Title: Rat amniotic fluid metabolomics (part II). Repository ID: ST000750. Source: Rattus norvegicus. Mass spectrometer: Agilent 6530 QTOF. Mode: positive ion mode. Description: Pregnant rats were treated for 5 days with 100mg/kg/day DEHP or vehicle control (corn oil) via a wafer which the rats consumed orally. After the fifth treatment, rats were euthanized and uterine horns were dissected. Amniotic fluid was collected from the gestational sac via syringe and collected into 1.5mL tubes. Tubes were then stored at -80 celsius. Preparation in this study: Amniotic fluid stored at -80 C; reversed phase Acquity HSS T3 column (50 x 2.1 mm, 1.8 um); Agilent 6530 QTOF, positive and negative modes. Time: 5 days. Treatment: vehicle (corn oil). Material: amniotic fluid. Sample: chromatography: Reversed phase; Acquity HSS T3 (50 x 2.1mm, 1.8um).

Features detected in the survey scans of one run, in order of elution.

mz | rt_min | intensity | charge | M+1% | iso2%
184.987 | 0.20 | 2.1e3 | - | - | -
143.960 | 0.26 | 2.3e3 | - | - | -
130.001 | 0.32 | 2.2e3 | - | - | -
126.087 | 0.33 | 2.4e3 | - | - | -
143.036 | 0.39 | 3.4e3 | - | - | -
130.005 | 0.41 | 2.4e3 | - | - | -
139.966 | 0.41 | 2.0e3 | - | - | -
141.006 | 0.49 | 5.5e3 | - | - | -
143.000 | 0.49 | 3.1e3 | - | - | -
99.979 | 0.49 | 2.7e3 | - | - | -
255.939 | 0.49 | 2.4e3 | - | - | -
213.964 | 0.49 | 2.1e3 | - | - | -
128.020 | 0.50 | 1.0e4 | - | - | -
251.161 | 0.50 | 9.7e3 | 1 | 16 | -
66.020 | 0.50 | 7.2e3 | - | - | -
68.983 | 0.50 | 6.9e3 | - | - | -
114.988 | 0.50 | 6.7e3 | - | - | -
142.034 | 0.50 | 6.4e3 | - | - | -
268.949 | 0.50 | 3.5e3 | - | - | -
75.093 | 0.50 | 3.1e3 | - | - | -
169.046 | 0.50 | 2.9e3 | - | - | -
156.015 | 0.50 | 2.7e3 | - | - | -
160.996 | 0.50 | 2.4e3 | - | - | -
129.018 | 0.50 | 2.2e3 | - | - | -
197.991 | 0.50 | 2.1e3 | - | - | -
265.017 | 0.51 | 8.9e3 | - | - | -
72.082 | 0.51 | 7.8e3 | 1 | 5 | -
270.949 | 0.51 | 2.0e3 | - | - | -
157.082 | 0.51 | 2.5e3 | - | - | -
64.017 | 0.52 | 9.8e3 | - | - | -
237.070 | 0.52 | 9.7e3 | - | - | -
115.087 | 0.52 | 5.2e3 | - | - | -
250.952 | 0.52 | 3.3e3 | - | - | -
386.927 | 0.52 | 2.4e3 | - | - | -
340.933 | 0.53 | 9.4e3 | 1 | 19 | -
441.033 | 0.53 | 8.5e3 | - | - | -
305.057 | 0.53 | 7.4e3 | - | - | -
577.008 | 0.53 | 7.1e3 | - | - | -
712.982 | 0.53 | 5.1e3 | - | - | -
677.106 | 0.53 | 3.2e3 | - | - | -
156.079 | 0.53 | 2.8e3 | - | - | -
177.061 | 0.54 | 9.0e3 | - | - | -
476.907 | 0.54 | 8.7e3 | - | - | -
313.036 | 0.54 | 8.4e3 | - | - | -
631.113 | 0.54 | 8.0e3 | - | - | -
544.896 | 0.54 | 7.2e3 | - | - | -
612.883 | 0.54 | 6.5e3 | - | - | -
563.124 | 0.54 | 6.4e3 | 1 | 20 | -
680.872 | 0.54 | 6.4e3 | - | - | -
343.026 | 0.54 | 6.2e3 | - | - | -
699.100 | 0.54 | 4.9e3 | - | - | -
516.998 | 0.54 | 4.8e3 | - | - | -
449.010 | 0.54 | 3.4e3 | - | - | -
245.049 | 0.54 | 3.1e3 | - | - | -
381.023 | 0.54 | 2.8e3 | - | - | -
446.888 | 0.55 | 8.2e3 | - | - | -
378.901 | 0.55 | 8.1e3 | - | - | -
174.938 | 0.55 | 5.6e3 | - | - | -
106.951 | 0.55 | 5.0e3 | - | - | -
411.010 | 0.55 | 1.9e3 | - | - | -
207.050 | 0.56 | 9.3e3 | - | - | -
573.244 | 0.56 | 9.2e3 | - | - | -
473.146 | 0.56 | 7.6e3 | - | - | -
344.866 | 0.56 | 6.3e3 | - | - | -
274.880 | 0.56 | 6.1e3 | - | - | -
413.134 | 0.56 | 5.8e3 | - | - | -
470.811 | 0.56 | 5.7e3 | - | - | -
641.228 | 0.56 | 5.5e3 | - | - | -
536.804 | 0.56 | 5.2e3 | - | - | -
538.802 | 0.56 | 4.6e3 | - | - | -
234.894 | 0.56 | 4.3e3 | - | - | -
405.157 | 0.56 | 3.9e3 | - | - | -
709.218 | 0.56 | 3.4e3 | - | - | -
345.147 | 0.56 | 3.2e3 | - | - | -
150.931 | 0.56 | 2.5e3 | - | - | -
200.038 | 0.57 | 2.8e3 | - | - | -
256.821 | 0.58 | 9.2e3 | - | - | -
258.817 | 0.58 | 4.3e3 | - | - | -
442.722 | 0.58 | 4.0e3 | - | - | -
508.712 | 0.58 | 3.8e3 | - | - | -
510.710 | 0.58 | 3.2e3 | - | - | -
438.727 | 0.58 | 2.3e3 | - | - | -
452.752 | 0.59 | 3.9e3 | - | - | -
96.921 | 0.60 | 9.8e3 | - | - | -
392.795 | 0.60 | 8.5e3 | - | - | -
332.839 | 0.60 | 6.6e3 | - | - | -
450.754 | 0.60 | 5.1e3 | - | - | -
518.741 | 0.60 | 4.9e3 | - | - | -
322.811 | 0.60 | 4.0e3 | - | - | -
520.739 | 0.60 | 3.1e3 | - | - | -
578.699 | 0.60 | 2.9e3 | - | - | -
462.777 | 0.60 | 2.5e3 | - | - | -
830.588 | 0.60 | 2.3e3 | - | - | -
408.772 | 0.60 | 1.8e3 | - | - | -
143.031 | 0.61 | 2.4e3 | - | - | -
262.988 | 0.62 | 9.9e3 | - | - | -
102.035 | 0.62 | 8.2e3 | - | - | -
314.757 | 0.62 | 7.6e3 | - | - | -
258.796 | 0.62 | 7.6e3 | - | - | -
496.821 | 0.62 | 7.4e3 | - | - | -
372.718 | 0.62 | 7.2e3 | - | - | -
492.827 | 0.62 | 7.1e3 | - | - | -
432.673 | 0.62 | 6.1e3 | - | - | -
374.715 | 0.62 | 5.8e3 | - | - | -
430.677 | 0.62 | 5.5e3 | - | - | -
200.837 | 0.62 | 5.4e3 | - | - | -
370.722 | 0.62 | 4.5e3 | - | - | -
316.755 | 0.62 | 4.4e3 | - | - | -
498.818 | 0.62 | 3.6e3 | - | - | -
782.435 | 0.62 | 2.9e3 | - | - | -
428.682 | 0.62 | 2.8e3 | - | - | -
784.432 | 0.62 | 2.5e3 | - | - | -
612.742 | 0.62 | 2.4e3 | - | - | -
56.034 | 0.62 | 2.0e3 | - | - | -
84.025 | 0.62 | 2.0e3 | - | - | -
388.690 | 0.62 | 2.0e3 | - | - | -
114.046 | 0.63 | 6.3e3 | - | - | -
223.071 | 0.63 | 6.0e3 | - | - | -
380.902 | 0.63 | 4.1e3 | - | - | -
59.057 | 0.63 | 3.2e3 | - | - | -
214.814 | 0.63 | 2.3e3 | - | - | -
356.864 | 0.63 | 1.8e3 | - | - | -
306.192 | 0.64 | 9.8e3 | 1 | 12 | -
233.045 | 0.64 | 3.3e3 | - | - | -
273.099 | 0.64 | 3.2e3 | - | - | -
145.026 | 0.64 | 2.6e3 | - | - | -
137.041 | 0.64 | 2.1e3 | - | - | -
285.106 | 0.65 | 5.3e3 | - | - | -
146.094 | 0.65 | 4.4e3 | - | - | -
423.046 | 0.65 | 2.6e3 | - | - | -
129.044 | 0.65 | 2.2e3 | - | - | -
360.242 | 0.66 | 8.4e3 | - | - | -
375.130 | 0.66 | 5.8e3 | - | - | -
333.891 | 0.66 | 3.5e3 | - | - | -
340.070 | 0.66 | 3.2e3 | - | - | -
303.110 | 0.66 | 2.0e3 | - | - | -
245.062 | 0.66 | 7.0e3 | - | - | -
393.158 | 0.66 | 4.0e3 | - | - | -
427.080 | 0.66 | 3.1e3 | - | - | -
370.040 | 0.66 | 2.9e3 | - | - | -
568.169 | 0.66 | 2.6e3 | - | - | -
317.220 | 0.66 | 2.3e3 | - | - | -
689.201 | 0.66 | 2.3e3 | - | - | -
288.188 | 0.67 | 4.1e3 | - | - | -
231.120 | 0.67 | 4.0e3 | - | - | -
348.054 | 0.67 | 3.0e3 | - | - | -
400.061 | 0.67 | 2.8e3 | - | - | -
351.050 | 0.67 | 2.4e3 | - | - | -
194.027 | 0.68 | 2.2e3 | - | - | -
375.045 | 0.68 | 1.8e3 | - | - | -
177.125 | 0.70 | 3.4e3 | - | - | -
235.154 | 0.70 | 1.9e3 | - | - | -
376.052 | 0.71 | 7.5e3 | 1 | 16 | -
310.106 | 0.71 | 4.9e3 | - | - | -
176.045 | 0.71 | 3.1e3 | - | - | -
338.917 | 0.71 | 2.7e3 | - | - | -
188.168 | 0.71 | 2.5e3 | - | - | -
455.995 | 0.71 | 2.2e3 | - | - | -
316.930 | 0.71 | 8.4e3 | - | - | -
129.011 | 0.71 | 7.3e3 | - | - | -
494.965 | 0.71 | 4.8e3 | - | - | -
198.030 | 0.71 | 4.1e3 | - | - | -
708.972 | 0.71 | 3.7e3 | - | - | -
923.005 | 0.71 | 3.1e3 | - | - | -
138.995 | 0.71 | 3.0e3 | - | - | -
114.059 | 0.71 | 2.5e3 | - | - | -
730.959 | 0.71 | 2.5e3 | - | - | -
466.975 | 0.71 | 2.3e3 | - | - | -
190.063 | 0.71 | 2.3e3 | - | - | -
128.062 | 0.71 | 2.2e3 | - | - | -
552.922 | 0.71 | 2.2e3 | - | - | -
230.982 | 0.72 | 8.3e3 | - | - | -
252.963 | 0.72 | 5.9e3 | - | - | -
665.013 | 0.72 | 4.9e3 | - | - | -
686.995 | 0.72 | 4.8e3 | - | - | -
439.035 | 0.72 | 3.9e3 | - | - | -
643.028 | 0.72 | 3.0e3 | - | - | -
79.016 | 0.72 | 2.8e3 | - | - | -
417.047 | 0.72 | 2.6e3 | - | - | -
901.002 | 0.72 | 2.6e3 | - | - | -
119.010 | 0.72 | 2.2e3 | - | - | -
274.950 | 0.72 | 2.1e3 | - | - | -
488.955 | 0.72 | 1.9e3 | - | - | -
120.067 | 0.73 | 9.4e3 | - | - | -
204.058 | 0.73 | 4.6e3 | - | - | -
439.040 | 0.73 | 3.2e3 | - | - | -
435.012 | 0.73 | 2.1e3 | - | - | -
408.029 | 0.74 | 2.5e3 | - | - | -
181.008 | 0.74 | 2.0e3 | - | - | -
284.016 | 0.75 | 3.4e3 | - | - | -
261.008 | 0.75 | 2.3e3 | - | - | -
197.093 | 0.75 | 2.1e3 | - | - | -
110.006 | 0.76 | 2.6e3 | - | - | -
225.028 | 0.76 | 1.9e3 | - | - | -
144.988 | 0.76 | 1.8e3 | - | - | -
148.980 | 0.77 | 3.4e3 | - | - | -
76.995 | 0.77 | 2.0e3 | - | - | -
174.033 | 0.78 | 1.8e3 | - | - | -
187.055 | 0.79 | 9.4e3 | - | - | -
178.991 | 0.79 | 2.5e3 | - | - | -
251.979 | 0.79 | 2.3e3 | - | - | -
211.995 | 0.79 | 2.1e3 | - | - | -
146.161 | 0.79 | 2.0e3 | - | - | -
192.961 | 0.79 | 1.8e3 | - | - | -
174.994 | 0.80 | 1.0e4 | - | - | -
168.028 | 0.80 | 7.5e3 | - | - | -
146.025 | 0.80 | 3.9e3 | - | - | -
247.016 | 0.80 | 3.7e3 | - | - | -
157.021 | 0.80 | 2.0e3 | - | - | -
233.981 | 0.81 | 8.0e3 | - | - | -
249.107 | 0.81 | 3.6e3 | - | - | -
128.984 | 0.81 | 3.0e3 | - | - | -
241.005 | 0.81 | 2.7e3 | - | - | -
164.919 | 0.81 | 2.5e3 | - | - | -
205.986 | 0.81 | 2.0e3 | - | - | -
160.131 | 0.81 | 6.1e3 | 1 | 15 | -
167.090 | 0.81 | 4.4e3 | - | - | -
173.042 | 0.81 | 3.4e3 | - | - | -
113.025 | 0.81 | 3.0e3 | - | - | -
63.043 | 0.81 | 2.1e3 | - | - | -
286.027 | 0.82 | 2.1e3 | - | - | -
244.088 | 0.83 | 6.2e3 | - | - | -
91.036 | 0.83 | 4.1e3 | - | - | -
345.048 | 0.83 | 2.8e3 | - | - | -
105.014 | 0.83 | 1.8e3 | - | - | -
154.094 | 0.83 | 1.8e3 | - | - | -
137.047 | 0.84 | 6.7e3 | - | - | -
281.074 | 0.84 | 5.6e3 | - | - | -
266.074 | 0.84 | 5.0e3 | - | - | -
264.041 | 0.84 | 3.7e3 | - | - | -
142.938 | 0.84 | 2.9e3 | - | - | -
111.530 | 0.84 | 2.1e3 | - | - | -
176.031 | 0.84 | 2.0e3 | - | - | -
383.003 | 0.84 | 1.8e3 | - | - | -
303.056 | 0.85 | 7.2e3 | - | - | -
325.040 | 0.85 | 6.7e3 | - | - | -
245.185 | 0.85 | 4.4e3 | - | - | -
129.517 | 0.85 | 3.2e3 | - | - | -
313.072 | 0.85 | 2.6e3 | - | - | -
154.052 | 0.85 | 2.1e3 | - | - | -
90.054 | 0.85 | 2.1e3 | - | - | -
247.130 | 0.86 | 4.4e3 | - | - | -
173.089 | 0.86 | 2.7e3 | - | - | -
258.028 | 0.86 | 2.6e3 | - | - | -
57.057 | 0.86 | 2.1e3 | - | - | -
377.071 | 0.86 | 1.8e3 | - | - | -
155.041 | 0.86 | 8.1e3 | - | - | -
162.050 | 0.86 | 6.8e3 | - | - | -
189.133 | 0.86 | 5.9e3 | - | - | -
214.009 | 0.86 | 4.8e3 | - | - | -
217.067 | 0.87 | 7.1e3 | - | - | -
219.095 | 0.87 | 4.3e3 | - | - | -
115.049 | 0.87 | 2.9e3 | - | - | -
246.068 | 0.87 | 2.3e3 | - | - | -
146.164 | 0.87 | 1.8e3 | - | - | -
192.032 | 0.88 | 9.8e3 | 1 | 16 | -
170.078 | 0.88 | 3.0e3 | - | - | -
146.026 | 0.88 | 2.6e3 | - | - | -
211.103 | 0.89 | 3.9e3 | - | - | -
186.100 | 0.89 | 2.7e3 | - | - | -
74.023 | 0.90 | 4.7e3 | - | - | -
344.060 | 0.90 | 2.8e3 | - | - | -
248.063 | 0.91 | 9.6e3 | - | - | -
267.058 | 0.91 | 4.4e3 | - | - | -
473.137 | 0.91 | 2.7e3 | - | - | -
139.048 | 0.91 | 2.4e3 | - | - | -
287.203 | 0.91 | 2.0e3 | - | - | -
322.078 | 0.91 | 2.0e3 | - | - | -
228.094 | 0.91 | 8.8e3 | - | - | -
453.171 | 0.91 | 8.0e3 | - | - | -
475.154 | 0.91 | 6.8e3 | 1 | 26 | -
405.173 | 0.91 | 5.3e3 | - | - | -
266.047 | 0.91 | 4.3e3 | - | - | -
386.116 | 0.91 | 2.2e3 | - | - | -
214.136 | 0.91 | 2.0e3 | - | - | -
228.097 | 0.92 | 8.1e3 | - | - | -
168.063 | 0.92 | 8.0e3 | - | - | -
385.206 | 0.92 | 7.5e3 | - | - | -
216.205 | 0.92 | 4.0e3 | - | - | -
217.163 | 0.92 | 2.2e3 | - | - | -
173.041 | 0.93 | 5.6e3 | - | - | -
196.071 | 0.93 | 2.2e3 | - | - | -
273.106 | 0.93 | 2.1e3 | - | - | -
305.098 | 0.94 | 5.2e3 | - | - | -
288.119 | 0.94 | 4.0e3 | - | - | -
247.136 | 0.94 | 3.8e3 | - | - | -
213.035 | 0.94 | 3.1e3 | - | - | -
265.025 | 0.94 | 2.1e3 | - | - | -
282.118 | 0.95 | 8.4e3 | - | - | -
194.021 | 0.95 | 8.3e3 | - | - | -
110.011 | 0.95 | 8.2e3 | - | - | -
305.095 | 0.95 | 5.9e3 | 1 | 19 | -
343.160 | 0.95 | 4.2e3 | - | - | -
327.078 | 0.95 | 4.2e3 | - | - | -
128.985 | 0.95 | 4.1e3 | - | - | -
486.169 | 0.95 | 3.1e3 | - | - | -
278.038 | 0.95 | 2.2e3 | - | - | -
369.077 | 0.95 | 2.2e3 | - | - | -
365.129 | 0.95 | 2.0e3 | - | - | -
309.047 | 0.95 | 1.9e3 | - | - | -
550.155 | 0.95 | 1.8e3 | - | - | -
220.034 | 0.96 | 5.0e3 | - | - | -
148.049 | 0.96 | 4.6e3 | - | - | -
169.091 | 0.96 | 2.5e3 | - | - | -
61.009 | 0.96 | 2.4e3 | - | - | -
310.063 | 0.96 | 2.4e3 | - | - | -
206.048 | 0.96 | 2.1e3 | - | - | -
195.065 | 0.96 | 1.9e3 | - | - | -
87.025 | 0.96 | 1.8e3 | - | - | -
219.018 | 0.96 | 7.9e3 | - | - | -
189.133 | 0.96 | 4.6e3 | - | - | -
299.108 | 0.96 | 4.4e3 | - | - | -
302.118 | 0.96 | 2.2e3 | - | - | -
185.984 | 0.96 | 2.2e3 | - | - | -
170.012 | 0.97 | 8.8e3 | - | - | -
114.055 | 0.97 | 7.3e3 | - | - | -
169.038 | 0.97 | 7.0e3 | - | - | -
229.153 | 0.97 | 6.1e3 | - | - | -
262.127 | 0.97 | 3.4e3 | - | - | -
176.031 | 0.97 | 3.3e3 | - | - | -
213.122 | 0.97 | 2.8e3 | - | - | -
286.098 | 0.97 | 2.6e3 | - | - | -
116.104 | 0.98 | 9.1e3 | - | - | -
258.111 | 0.98 | 4.2e3 | - | - | -
120.065 | 0.98 | 3.7e3 | - | - | -
58.065 | 0.98 | 3.6e3 | - | - | -
335.976 | 0.98 | 2.6e3 | - | - | -
247.129 | 0.98 | 1.9e3 | - | - | -
147.064 | 0.99 | 9.9e3 | - | - | -
230.988 | 0.99 | 4.8e3 | 1 | 20 | -
321.013 | 0.99 | 3.9e3 | - | - | -
161.009 | 0.99 | 3.7e3 | - | - | -
139.003 | 0.99 | 3.3e3 | - | - | -
429.024 | 0.99 | 2.9e3 | 1 | 27 | -
412.054 | 0.99 | 2.4e3 | - | - | -
210.060 | 0.99 | 2.4e3 | - | - | -
604.080 | 0.99 | 2.3e3 | - | - | -
307.024 | 0.99 | 2.3e3 | - | - | -
287.980 | 0.99 | 2.1e3 | - | - | -
140.986 | 0.99 | 2.0e3 | - | - | -
136.507 | 1.00 | 6.5e3 | - | - | -
212.007 | 1.00 | 3.4e3 | - | - | -
113.506 | 1.00 | 2.8e3 | - | - | -
127.502 | 1.00 | 2.0e3 | - | - | -
190.142 | 1.01 | 6.9e3 | 1 | 19 | -
172.128 | 1.01 | 5.2e3 | - | - | -
346.124 | 1.01 | 2.3e3 | - | - | -
113.503 | 1.01 | 2.2e3 | - | - | -
198.075 | 1.01 | 3.8e3 | - | - | -
249.053 | 1.01 | 3.1e3 | - | - | -
144.104 | 1.02 | 3.1e3 | - | - | -
126.065 | 1.02 | 3.1e3 | - | - | -
226.057 | 1.03 | 3.8e3 | - | - | -
80.049 | 1.03 | 2.3e3 | - | - | -
202.114 | 1.03 | 2.1e3 | - | - | -
143.031 | 1.04 | 4.2e3 | - | - | -
247.013 | 1.04 | 3.0e3 | - | - | -
338.055 | 1.04 | 2.8e3 | - | - | -
198.005 | 1.04 | 2.8e3 | - | - | -
162.997 | 1.04 | 2.6e3 | - | - | -
145.033 | 1.04 | 2.3e3 | - | - | -
101.022 | 1.04 | 2.2e3 | - | - | -
156.980 | 1.05 | 3.8e3 | - | - | -
90.502 | 1.05 | 3.0e3 | - | - | -
182.982 | 1.05 | 2.2e3 | - | - | -
275.005 | 1.05 | 1.8e3 | - | - | -
167.067 | 1.06 | 3.0e3 | - | - | -
86.059 | 1.06 | 4.2e3 | - | - | -
167.070 | 1.06 | 2.5e3 | - | - | -
331.131 | 1.07 | 4.3e3 | 1 | 22 | -
188.053 | 1.07 | 3.7e3 | - | - | -
174.033 | 1.07 | 2.7e3 | - | - | -
97.968 | 1.07 | 2.0e3 | - | - | -
226.057 | 1.11 | 2.6e3 | - | - | -
220.038 | 1.11 | 2.0e3 | - | - | -
214.002 | 1.12 | 4.5e3 | - | - | -
182.984 | 1.12 | 2.3e3 | - | - | -
105.015 | 1.12 | 2.2e3 | - | - | -
125.528 | 1.12 | 2.0e3 | - | - | -
202.118 | 1.12 | 2.0e3 | - | - | -
107.069 | 1.12 | 2.0e3 | - | - | -
91.018 | 1.13 | 8.9e3 | - | - | -
191.023 | 1.13 | 5.3e3 | - | - | -
259.092 | 1.13 | 3.4e3 | 1 | 25 | -
149.025 | 1.13 | 1.8e3 | - | - | -
111.530 | 1.14 | 2.9e3 | - | - | -
97.970 | 1.15 | 2.1e3 | - | - | -
142.955 | 1.15 | 2.0e3 | - | - | -
158.961 | 1.16 | 2.0e3 | - | - | -
122.028 | 1.17 | 1.9e3 | - | - | -
90.054 | 1.18 | 4.4e3 | - | - | -
192.065 | 1.18 | 2.2e3 | - | - | -
147.063 | 1.19 | 6.6e3 | - | - | -
114.055 | 1.20 | 4.0e3 | - | - | -
158.002 | 1.20 | 3.0e3 | - | - | -
168.015 | 1.20 | 2.9e3 | - | - | -
167.011 | 1.20 | 2.2e3 | - | - | -
145.042 | 1.20 | 2.0e3 | - | - | -
177.947 | 1.20 | 2.0e3 | - | - | -
182.983 | 1.21 | 2.9e3 | - | - | -
